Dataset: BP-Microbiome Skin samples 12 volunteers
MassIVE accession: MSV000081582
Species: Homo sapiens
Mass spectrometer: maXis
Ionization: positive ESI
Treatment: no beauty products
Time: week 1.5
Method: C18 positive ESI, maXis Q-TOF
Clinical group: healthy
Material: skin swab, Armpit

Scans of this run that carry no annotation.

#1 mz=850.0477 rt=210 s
+++ >33%: 167.0693 / 246.9241 / 254.9763 / 266.1459 / 372.9839 / 655.9995 / 807.9951 / 808.9933 / 850.0543 | ++ 8-33%: 148.9329 / 197.0761 / 205.0446 / 211.9507 / 237.0750 / 247.9279 / 299.9507 / 325.1050 / 378.1502 / 423.8231 / 449.9563 / 472.0215 / 544.9536 / 566.0699 / 693.1765 / 693.9932 / 766.0035 / 812.8210 / 813.4559

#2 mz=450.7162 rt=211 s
+++ >33%: 104.1080 / 184.0745 / 197.1291 / 198.9559 / 225.1177 / 231.1105 / 249.1470 / 253.1828 / 265.1609 / 272.9343 / 288.9330 / 295.6795 / 313.2046 / 317.1679 / 319.2531 / 325.1909 / 338.9232 / 348.1455 / 365.1777 / 366.9082 / 383.0989 / 390.9990 / 391.1956 / 401.1667 / 408.1849 / 413.2814 / 433.2054 / 441.7123

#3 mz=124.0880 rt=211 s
+++ >33%: 88.0203 / 91.0280 / 93.9663 / 100.0351 / 124.0857 | ++ 8-33%: 91.9710

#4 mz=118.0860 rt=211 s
+++ >33%: 118.0864 | ++ 8-33%: 113.9614

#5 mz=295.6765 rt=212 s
+++ >33%: 83.0910 / 85.0358 / 115.0527 / 162.0244 / 163.0951 / 179.0493 / 179.1461 / 198.1604 / 205.1499 / 207.1586 / 208.9256 / 239.2286 / 257.2479 / 277.1677 / 280.1443 / 294.0035 | ++ 8-33%: 116.0121 / 117.0680 / 145.1004 / 164.0179 / 177.0291 / 182.0849 / 199.0710 / 244.1611 / 253.1354 / 254.0661 / 279.1351 / 295.6779

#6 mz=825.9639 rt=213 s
+++ >33%: 825.9597 | ++ 8-33%: 203.0426 / 227.1176 / 245.8913 / 255.1129 / 257.0981 / 272.9147 / 287.0473 / 345.0959 / 400.8722 / 461.9051 / 470.9236 / 529.1340 / 559.9333 / 564.9166 / 564.9543 / 666.1094 / 693.9553 / 770.7426 / 775.3190 / 776.9695 / 781.3310 / 789.1633 / 791.0408 / 822.0228 / 822.6841 / 823.0320 / 823.2829

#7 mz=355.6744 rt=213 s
+++ >33%: 104.1081 / 121.0833 / 176.0493 / 176.0756 / 184.0710 / 189.9995 / 190.1337 / 193.1241 / 194.1209 / 199.1553 / 204.0468 / 206.1906 / 211.1268 / 221.0798 / 225.1060 / 243.8694 / 246.9650 / 248.1285 / 266.1202 / 291.0898 / 299.1217 / 305.6795 / 311.1151 / 320.1065 / 325.1375 / 331.0609 / 338.3382 / 341.1854

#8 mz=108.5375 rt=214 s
+++ >33%: 88.0241 / 98.5117 | ++ 8-33%: 89.5037 / 96.0115 / 96.4590

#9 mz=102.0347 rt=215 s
+++ >33%: 88.0220 / 97.0260 | ++ 8-33%: 84.9662 / 100.0293

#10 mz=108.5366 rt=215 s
+++ >33%: 90.9445 / 96.0182 / 100.0730

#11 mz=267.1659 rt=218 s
+++ >33%: 83.0928 / 85.0285 / 99.0830 / 105.0024 / 122.0256 / 125.1306 / 157.1113 / 165.0916 / 171.1227 / 176.1072 / 207.1567 / 209.1182 / 209.2246 / 226.1152 / 226.8721 / 231.1560 / 249.1032 / 258.1447 | ++ 8-33%: 249.1444 / 251.1247 | + <8%: 258.2788

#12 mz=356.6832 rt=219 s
+++ >33%: 104.1063 / 135.0786 / 184.0758 / 288.9264 / 294.1638 / 299.1353 / 300.1326 / 305.1096 / 356.6797 | ++ 8-33%: 85.0138 / 119.0834 / 154.1057 / 186.0767 / 202.1231 / 220.9348 / 224.0959 / 225.1178 / 249.0373 / 254.2088 / 256.1364 / 278.1068 / 280.1676 / 298.1631 / 308.0544 / 312.1747 / 331.2162 / 339.2125 / 346.6661

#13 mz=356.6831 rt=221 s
+++ >33%: 100.0849 / 104.1202 / 151.0877 / 162.0179 / 164.1402 / 175.0325 / 184.0781 / 189.0880 / 199.0935 / 199.1412 / 222.1806 / 225.1418 / 229.1415 / 239.1150 / 239.1370 / 246.0660 / 258.1064 / 268.1639 / 295.0715 / 295.1945 / 300.1357 / 305.1861 / 316.0151 / 337.0924 / 339.1906 / 347.6748 / 348.1680 / 356.6843

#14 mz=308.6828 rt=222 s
+++ >33%: 85.0322 / 99.0812 / 116.0165 / 157.0540 / 162.0230 / 162.1095 / 163.1180 / 164.0155 / 200.9520 / 213.1942 / 217.0576 / 220.0434 / 220.1657 / 241.1049 / 257.1736 / 292.2169 / 300.1812 / 300.2263 / 301.1905 / 307.1619 | ++ 8-33%: 83.0856 / 111.0789 / 117.0702 / 161.1293 / 223.1596 / 263.0966 / 280.0014 / 284.1816

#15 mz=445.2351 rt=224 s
+++ >33%: 108.0555 / 140.0659 / 141.0357 / 167.0566 / 188.0398 / 208.9574 / 227.1268 / 232.1788 / 252.8952 / 261.0467 / 289.1597 / 331.1323 / 335.0880 / 361.0452 / 445.2346 | ++ 8-33%: 157.0266 / 162.0205 / 184.0809 / 195.1026 / 228.1045 / 245.0691 / 332.1469 / 339.1578 / 351.1940 / 354.9968 / 389.1776 / 402.9488 / 410.1718

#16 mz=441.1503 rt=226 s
+++ >33%: 97.0652 / 120.0769 / 143.1103 / 145.0646 / 163.1053 / 179.0557 / 211.0863 / 296.1277 / 322.1833 / 344.9041 / 441.1457 | ++ 8-33%: 108.0493 / 151.1098 / 162.0357 / 209.1499 / 211.1066 / 227.2436 / 261.1302 / 265.1763 / 266.1818 / 303.2098 / 351.2052 / 368.9218 / 393.2155 / 420.6902 / 420.8737 / 425.2939 / 439.2553

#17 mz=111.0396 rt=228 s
+++ >33%: 77.9980 / 79.0126 / 89.0210 / 92.9823

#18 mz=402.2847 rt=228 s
+++ >33%: 402.2846 | ++ 8-33%: 85.0248 / 93.0686 / 95.0506 / 99.0811 / 111.0811 / 113.0973 / 121.0964 / 135.1110 / 139.1171 / 145.0479 / 163.1497 / 173.0499 / 205.9994 / 213.1072 / 227.1238 / 253.9839 / 255.0622 / 256.1747 / 269.1675 / 285.2215 / 296.0354 / 341.2368 / 349.2075 / 355.2028 / 379.1020 / 385.1487 / 400.1762

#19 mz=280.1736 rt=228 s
+++ >33%: 99.0809 / 144.0941 / 149.0179 / 162.1091 / 162.1521 / 165.0635 / 183.1246 / 213.1130 / 220.1721 / 220.2588 / 221.1123 / 222.2073 / 233.1370 / 244.1550 / 260.9664 / 265.1417 / 280.1778 | ++ 8-33%: 167.0283

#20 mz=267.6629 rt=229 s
+++ >33%: 76.0369 / 86.9883 / 116.0144 / 123.0777 / 144.0154 / 144.1109 / 146.0023 / 162.0222 / 216.1505 / 223.0587 / 241.1853 / 259.1487 | ++ 8-33%: 81.0739 / 90.9008 / 163.0216 / 201.1268 / 229.0393

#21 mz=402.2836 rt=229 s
+++ >33%: 400.2724 / 402.2839 | ++ 8-33%: 123.0777 / 135.1134 / 144.0966 / 155.1143 / 163.1409 / 178.1100 / 207.0765 / 225.8314 / 233.1522 / 240.1028 / 241.1421 / 245.0598 / 245.1314 / 252.0708 / 254.1519 / 326.3108 / 331.0826 / 340.9578 / 342.0562 / 344.8857 / 359.2419 / 366.2730 / 367.2109 / 382.2593 / 398.2181 / 400.1325

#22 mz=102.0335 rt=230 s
+++ >33%: 88.0222 / 100.0332 | ++ 8-33%: 99.1167

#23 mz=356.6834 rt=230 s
+++ >33%: 104.1085 / 120.0857 / 144.0110 / 152.1183 / 162.0459 / 163.1155 / 179.0452 / 184.0740 / 220.9379 / 239.1551 / 268.1635 / 295.1127 / 305.1764 / 306.7371 / 339.2311 / 356.6878 | ++ 8-33%: 81.0721 / 88.0241 / 116.0208 / 125.0039 / 139.0749 / 140.0707 / 149.1272 / 162.0236 / 210.1402 / 211.1326 / 258.1135 / 266.9316

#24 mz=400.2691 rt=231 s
+++ >33%: 400.2684 | ++ 8-33%: 99.0831 / 137.0940 / 140.0683 / 145.0479 / 155.1168 / 161.1412 / 175.0432 / 175.1089 / 176.0809 / 183.1031 / 193.1555 / 197.1551 / 205.9082 / 206.0480 / 233.0824 / 241.8001 / 303.0853 / 342.1997 / 348.1162 / 359.2533 / 367.2186 / 368.1244 / 368.2045 / 398.2182 | + <8%: 221.1537 / 357.2252 / 396.0037

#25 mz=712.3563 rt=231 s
+++ >33%: 184.0721 / 315.7114 / 316.9701 / 322.1620 / 521.1804 / 525.5782 / 552.7551 / 589.0831 / 665.5508 / 694.3352 / 712.3646 | ++ 8-33%: 167.0849 / 169.1237 / 321.1424 / 329.2368 / 391.1410 / 473.6689 / 479.2014 / 491.1024 / 492.7646 / 589.1361 / 600.9927 / 650.2085 / 664.0439 / 665.9253 / 697.3707 / 709.3861 / 710.3607

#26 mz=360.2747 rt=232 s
+++ >33%: 360.2751 | ++ 8-33%: 85.0303 / 101.0558 / 104.1061 / 132.9844 / 135.1226 / 162.0216 / 163.0740 / 163.1434 / 165.1300 / 166.0586 / 173.1284 / 181.9509 / 211.1355 / 235.1233 / 236.0723 / 260.0776 / 280.2377 / 281.8908 / 283.1538 / 283.1909 / 284.1851 / 300.0680 / 337.0305 / 341.1927 / 342.1849 / 345.1590 / 346.1828

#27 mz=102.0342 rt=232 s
+++ >33%: 79.0179 / 88.0228 / 97.0280

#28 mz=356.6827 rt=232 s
+++ >33%: 162.0222 / 179.0480 / 184.0730 | ++ 8-33%: 98.9862 / 99.0811 / 109.0622 / 116.0187 / 121.0986 / 154.1305 / 166.0740 / 174.0976 / 184.1052 / 203.0938 / 260.1385 / 279.2535 / 298.6784 / 339.8978 / 349.6795 | + <8%: 185.0748 / 283.1605 / 353.2807

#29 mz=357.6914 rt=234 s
+++ >33%: 105.0330 / 163.0766 / 179.0469 / 184.0741 | ++ 8-33%: 76.0239 / 80.9504 / 86.0932 / 95.0835 / 99.0791 / 135.1341 / 144.0130 / 145.0598 / 153.0956 / 161.0150 / 162.0204 / 162.9936 / 165.0482 / 220.9290 / 247.1711 / 255.1543 / 264.1812 / 269.1756 / 277.1049 / 296.9938 / 312.2065 / 312.8883 / 331.2050 / 353.2738

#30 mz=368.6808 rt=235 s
+++ >33%: 104.1081 / 116.0186 / 125.0010 / 135.0278 / 139.0936 / 153.1325 / 162.0230 / 165.1325 / 166.1636 / 169.1236 / 184.0710 / 210.0796 / 258.1352 / 260.1000 / 264.9572 / 272.0912 / 280.1644 / 284.9227 / 308.1836 / 312.1222 / 317.1611 / 317.6747 / 328.8220 / 330.9559 / 335.1826 / 351.3729 / 360.1731 / 367.1104

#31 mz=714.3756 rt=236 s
+++ >33%: 184.0721 / 714.3741 | ++ 8-33%: 104.1073 / 140.0659 / 147.1696 / 205.0817 / 207.1022 / 231.0594 / 244.0060 / 258.1224 / 277.2174 / 287.1283 / 293.1385 / 315.1499 / 339.0259 / 341.0935 / 353.2632 / 375.0141 / 412.6960 / 416.0061 / 429.2140 / 445.1706 / 499.1928 / 552.2689 / 553.0167 / 581.1198 / 675.9919 / 696.3366

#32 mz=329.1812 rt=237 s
+++ >33%: 184.0714 / 209.1155 / 269.1695 / 295.1905 / 296.1963 / 329.1847 | ++ 8-33%: 99.0792 / 104.1101 / 149.0617 / 171.0838 / 181.1207 / 233.0400 / 236.1426 / 258.1161 / 265.2033 / 268.7178 / 271.0299 / 271.2394 / 273.0135 / 283.1573 / 288.9233 / 291.0696 / 292.1593 / 295.1503 / 305.9717 / 306.1699 / 310.2602 / 311.2274

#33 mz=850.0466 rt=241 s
+++ >33%: 364.9919 / 431.9448 / 609.6005 / 808.0009 | ++ 8-33%: 151.0365 / 203.0003 / 240.9476 / 249.1817 / 324.9225 / 361.9448 / 368.9868 / 388.2291 / 400.8645 / 409.9343 / 418.0441 / 429.1523 / 456.1598 / 458.2426 / 471.9614 / 512.9442 / 552.0167 / 563.9614 / 685.1714 / 807.9208 / 808.4860 / 809.0148 / 811.9263 / 842.8548

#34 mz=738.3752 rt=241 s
+++ >33%: 184.0737 / 286.1422 / 348.7210 / 450.1506 / 464.1297 / 479.1664 / 598.8550 / 619.5901 / 738.3760 | ++ 8-33%: 185.0799 / 195.1026 / 227.0399 / 366.1398 / 374.9179 / 397.0645 / 434.0835 / 456.1428 / 476.9193 / 556.1768 / 560.3383 / 594.1988 / 627.1792 / 642.0324 / 684.1000 / 701.3555 / 720.3990 / 732.1908 / 736.2469

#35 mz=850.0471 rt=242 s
+++ >33%: 210.0681 / 272.9839 / 327.9899 / 359.9431 / 433.9344 / 517.0992 / 563.9843 / 781.7427 / 807.9982 / 850.0395 | ++ 8-33%: 126.9115 / 167.0694 / 207.0622 / 209.0781 / 234.9130 / 299.9268 / 331.1441 / 460.9872 / 486.0885 / 541.9834 / 651.2023 / 655.9571 / 698.5101 / 711.1343 / 791.1252 / 802.1113 / 810.0185 / 835.2652

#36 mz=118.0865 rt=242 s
+++ >33%: 118.0885 | ++ 8-33%: 118.0358

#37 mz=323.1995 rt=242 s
+++ >33%: 88.0390 / 95.0913 / 101.0618 / 253.1387 / 278.0986 / 288.9299 / 303.1891 / 305.1723 / 321.1922 | ++ 8-33%: 130.9337

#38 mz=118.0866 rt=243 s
+++ >33%: 118.0869 | ++ 8-33%: 113.4401

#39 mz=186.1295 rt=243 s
+++ >33%: 103.0560 / 116.9670 / 145.1101 / 154.0639 / 163.1151 / 163.1434 / 181.1294 | ++ 8-33%: 162.0964

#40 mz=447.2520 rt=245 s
+++ >33%: 111.0789 / 118.0120 / 135.1156 / 162.0432 / 184.0786 / 193.1360 / 214.1124 / 237.2404 / 244.9695 / 261.1076 / 269.2098 / 275.9313 / 293.2099 / 311.1920 / 325.1087 / 328.1734 / 345.2326 / 346.8635 / 352.1483 / 376.2623 / 389.1891 / 393.2548 / 418.9304 | ++ 8-33%: 245.1780 / 272.0714 / 397.2426 / 427.1282 / 445.2417

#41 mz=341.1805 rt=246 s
+++ >33%: 83.0892 / 99.0820 / 104.1060 / 111.0810 / 141.1337 / 166.0918 / 184.0727 / 258.1096 / 281.1773 / 281.6904 / 283.1671 / 300.9240 / 320.1490 / 341.1756 | ++ 8-33%: 129.0660 / 199.0374 / 203.1418 / 245.1158 / 258.1447 / 267.1231 / 277.9891 / 281.7638 / 286.0883 / 339.0955 / 339.1430

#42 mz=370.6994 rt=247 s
+++ >33%: 101.0638 / 104.1048 / 107.0104 / 107.0865 / 116.0123 / 121.0965 / 127.1087 / 155.0129 / 162.0221 / 163.0496 / 172.1203 / 184.0744 / 196.9843 / 229.1416 / 258.1029 / 259.0976 / 281.2037 / 281.7085 / 282.1747 / 295.1947 / 310.6631 / 319.1902 / 334.2190 / 343.2007 / 361.6954 / 362.1832 / 369.1854 / 370.6992

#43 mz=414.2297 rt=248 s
+++ >33%: 97.0658 / 97.0985 / 105.0718 / 122.0345 / 142.9387 / 149.0606 / 212.8751 / 229.9276 / 271.2229 / 293.2117 / 294.2083 / 300.1274 / 414.2339 | ++ 8-33%: 137.0986 / 147.1166 / 167.0900 / 175.1273 / 201.1267 / 249.1503 / 257.1938 / 258.0458 / 275.1955 / 276.1659 / 285.1040 / 285.1745 / 317.2001 / 352.1335 / 354.9893

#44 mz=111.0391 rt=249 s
+++ >33%: 87.0031 / 88.0091 / 91.0658 / 93.0475 / 109.0372

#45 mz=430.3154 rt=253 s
+++ >33%: 430.3158 | ++ 8-33%: 85.0313 / 95.0845 / 121.0636 / 135.1203 / 141.1291 / 142.9415 / 144.0989 / 175.1142 / 191.1768 / 198.1186 / 209.1270 / 209.1873 / 235.2148 / 243.1280 / 250.9327 / 260.9326 / 261.1206 / 280.0680 / 316.8958 / 318.9800 / 342.2585 / 375.2760 / 380.7256 | + <8%: 245.0723 / 292.9651 / 329.2476 / 412.3166

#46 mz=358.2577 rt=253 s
+++ >33%: 358.2618 | ++ 8-33%: 95.0835 / 105.0392 / 107.0803 / 108.0927 / 125.0328 / 137.1369 / 160.0654 / 162.1369 / 163.0758 / 167.1054 / 193.1610 / 227.1628 / 273.0989 / 274.9120 / 279.0576 / 300.1817 / 307.1863 / 317.1966 / 321.2136 / 335.2045 / 340.0664 / 340.7596 / 341.2331 / 343.0865 / 345.9794 | + <8%: 355.3640

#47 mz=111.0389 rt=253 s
+++ >33%: 74.9713 / 77.0267 / 88.0222 / 96.0104 / 104.0209 | ++ 8-33%: 77.0598

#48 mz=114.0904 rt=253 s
+++ >33%: 114.0916 | ++ 8-33%: 97.0280

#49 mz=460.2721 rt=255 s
+++ >33%: 131.0816 / 147.1191 / 175.1484 / 185.1317 / 262.2237 / 289.0788 / 292.8904 / 423.1282 / 460.2735 | ++ 8-33%: 95.0913 / 121.1052 / 123.0822 / 158.1047 / 169.1030 / 209.1565 / 227.1359 / 274.2237 / 275.1462 / 275.2353 / 283.1908 / 295.1982 / 299.1577 / 339.2537 / 350.2449 / 427.1328 / 429.1731 / 443.1724 / 443.2310

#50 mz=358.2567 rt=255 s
+++ >33%: 358.2590 | ++ 8-33%: 85.0249 / 86.0324 / 95.0836 / 102.0134 / 105.0331 / 113.0213 / 126.0977 / 133.0968 / 137.1304 / 138.1364 / 143.1032 / 153.0859 / 155.1417 / 163.0779 / 165.0713 / 227.1269 / 300.1921 / 336.9795 / 339.2144 / 348.3835 / 353.0333 / 356.2829 | + <8%: 181.0859 / 228.8980 / 300.8849

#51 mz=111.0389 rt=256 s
+++ >33%: 88.0353 / 97.0260 / 98.5106 / 99.0138 / 100.5149 / 107.5210 / 108.5370 | ++ 8-33%: 89.7446 / 98.7568 / 100.5468
